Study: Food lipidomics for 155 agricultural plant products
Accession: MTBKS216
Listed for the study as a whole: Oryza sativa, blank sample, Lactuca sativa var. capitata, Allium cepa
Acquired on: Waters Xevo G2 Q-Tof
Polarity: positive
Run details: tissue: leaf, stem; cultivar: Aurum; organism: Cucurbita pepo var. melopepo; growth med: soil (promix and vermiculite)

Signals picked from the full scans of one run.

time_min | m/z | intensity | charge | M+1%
9.49 | 820.772 | 3.2e2 | - | -
9.50 | 859.803 | 1.3e3 | 1 | 85
9.50 | 562.530 | 3.8e2 | - | -
9.50 | 949.846 | 1.1e3 | - | -
9.50 | 909.655 | 6.9e2 | - | -
9.50 | 756.549 | 6.3e2 | - | -
9.50 | 871.566 | 1.2e3 | - | -
9.50 | 536.445 | 7.9e2 | - | -
9.50 | 682.671 | 2.8e2 | - | -
9.51 | 859.791 | 1.2e3 | - | -
9.51 | 547.516 | 6.8e2 | - | -
9.51 | 1000.691 | 6.1e2 | - | -
9.51 | 392.286 | 5.8e2 | - | -
9.51 | 327.305 | 3.5e2 | - | -
9.51 | 1061.925 | 3.2e2 | - | -
9.51 | 893.552 | 7.8e2 | - | -
9.51 | 907.646 | 4.9e2 | 1 | 58
9.51 | 1051.857 | 4.5e2 | - | -
9.51 | 997.691 | 4.2e2 | - | -
9.51 | 171.150 | 3.0e2 | - | -
9.51 | 715.405 | 2.9e2 | - | -
9.52 | 818.767 | 1.3e3 | - | -
9.52 | 823.721 | 5.3e2 | - | -
9.52 | 1078.901 | 3.7e2 | - | -
9.52 | 909.640 | 7.7e2 | - | -
9.52 | 910.844 | 6.9e2 | - | -
9.52 | 757.547 | 3.7e2 | - | -
9.53 | 167.038 | 4.8e2 | - | -
9.53 | 690.509 | 6.2e2 | - | -
9.53 | 695.457 | 4.0e2 | - | -
9.54 | 410.384 | 7.2e2 | - | -
9.54 | 689.490 | 6.3e2 | - | -
9.54 | 712.489 | 6.3e2 | 1 | 69
9.54 | 1077.902 | 4.2e2 | - | -
9.54 | 209.080 | 3.0e2 | - | -
9.54 | 908.651 | 3.2e2 | - | -
9.55 | 693.456 | 4.1e2 | - | -
9.55 | 207.161 | 3.9e2 | - | -
9.55 | 758.562 | 3.8e2 | - | -
9.55 | 894.567 | 3.7e2 | - | -
